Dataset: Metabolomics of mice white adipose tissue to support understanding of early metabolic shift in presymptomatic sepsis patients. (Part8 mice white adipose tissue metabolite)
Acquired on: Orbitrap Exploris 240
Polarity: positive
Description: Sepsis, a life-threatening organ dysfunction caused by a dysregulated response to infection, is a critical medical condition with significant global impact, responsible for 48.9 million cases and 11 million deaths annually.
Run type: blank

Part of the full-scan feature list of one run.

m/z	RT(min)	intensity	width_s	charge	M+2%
223.130	7.29	6.2e5	3	-	-
202.144	7.29	5.7e5	3	-	-
203.128	7.29	5.7e5	3	-	-
171.102	7.29	4.9e5	3	-	-
189.112	7.29	4.8e5	2	-	-
183.102	7.29	4.6e5	7	-	-
227.022	7.30	7.3e5	3	-	-
367.238	7.31	2.2e6	3	-	-
163.133	7.32	1.5e7	3	1	-
107.070	7.32	6.8e6	3	-	-
89.060	7.32	4.9e6	3	-	-
101.096	7.32	1.6e6	3	-	-
185.115	7.32	1.0e6	3	-	-
172.133	7.33	1.8e6	3	-	-
227.125	7.33	1.6e6	3	-	-
155.107	7.33	9.1e5	5	-	-
195.099	7.33	6.5e5	4	-	-
83.085	7.33	6.0e5	4	-	-
173.117	7.33	4.5e5	7	-	-
129.091	7.35	8.0e5	3	-	-
177.127	7.37	7.1e5	4	-	-
186.149	7.37	5.4e5	5	-	-
171.149	7.38	3.0e7	3	1	-
322.210	7.38	4.7e6	3	-	-
300.228	7.38	3.6e6	3	-	-
255.207	7.38	2.5e6	3	-	-
89.071	7.38	1.5e6	3	-	-
200.164	7.40	6.3e6	3	1	-
254.173	7.40	3.3e6	3	-	-
222.146	7.40	1.7e6	3	-	-
183.138	7.40	1.3e6	3	-	-
852.469	7.40	8.8e5	3	-	-
207.159	7.40	7.0e5	3	-	-
201.148	7.40	5.7e5	3	-	-
165.127	7.40	5.4e5	3	-	-
85.065	7.40	5.0e5	3	-	-
225.043	7.41	2.4e6	3	-	-
289.212	7.41	1.3e6	3	-	-
95.085	7.41	1.1e6	3	-	-
774.673	7.41	1.0e6	4	-	-
265.035	7.41	8.9e5	3	-	-
774.548	7.41	7.6e5	3	-	-
758.666	7.41	7.1e5	2	-	-
227.022	7.41	5.0e5	5	-	-
805.064	7.42	9.2e5	3	-	-
804.940	7.42	8.9e5	4	-	-
804.814	7.42	6.6e5	3	-	-
920.073	7.42	5.3e5	3	-	-
350.181	7.44	1.9e6	3	-	-
355.136	7.44	1.2e6	3	-	-
309.227	7.47	7.7e5	5	-	-
187.126	7.55	8.5e6	3	1	-
212.164	7.56	1.2e6	3	-	-
214.090	7.57	3.4e6	3	-	-
158.027	7.57	7.4e5	3	-	-
236.072	7.57	6.7e5	3	-	-
197.151	7.58	7.0e5	3	-	-
109.065	7.58	5.3e5	3	-	-
364.197	7.59	7.6e6	3	1	-
369.152	7.59	3.5e6	3	-	-
287.149	7.59	2.1e6	3	-	-
214.180	7.59	1.9e6	3	-	-
347.170	7.59	1.0e6	3	-	-
268.188	7.59	8.2e5	3	-	-
236.162	7.59	6.8e5	3	-	-
216.196	7.62	7.4e5	3	-	-
439.278	7.62	6.8e5	3	-	-
238.178	7.62	5.0e5	3	-	-
203.128	7.63	9.2e5	3	-	-
181.122	7.63	8.4e5	3	-	-
461.291	7.63	8.0e5	2	-	-
505.317	7.64	8.0e5	3	-	-
483.304	7.64	8.0e5	3	-	-
246.243	7.65	6.1e6	3	1	-
527.330	7.65	7.8e5	3	-	-
549.343	7.65	7.0e5	3	-	-
87.044	7.66	2.4e6	3	-	-
381.254	7.66	1.1e6	3	-	-
205.143	7.66	1.1e6	3	-	-
332.161	7.67	2.3e6	3	1	-
257.222	7.67	1.3e6	3	-	-
186.149	7.67	6.9e5	4	-	-
315.134	7.67	6.4e5	3	-	-
241.141	7.67	6.0e5	3	-	-
337.116	7.68	7.1e5	3	-	-
144.138	7.68	5.2e5	3	-	-
163.075	7.69	7.7e5	4	-	-
259.238	7.72	1.8e6	3	-	-
226.180	7.73	1.3e7	3	1	-
244.191	7.73	5.2e6	3	-	-
266.173	7.73	2.5e6	3	-	-
200.164	7.73	5.0e5	3	-	-
299.062	7.74	2.8e6	3	-	-
495.224	7.74	1.3e6	3	-	-
339.054	7.74	9.8e5	3	-	-
300.061	7.74	6.8e5	4	-	-
297.046	7.74	5.8e5	2	-	-
313.077	7.74	4.5e5	3	-	-
228.196	7.76	7.4e7	3	1	1
250.178	7.76	2.5e7	3	1	-
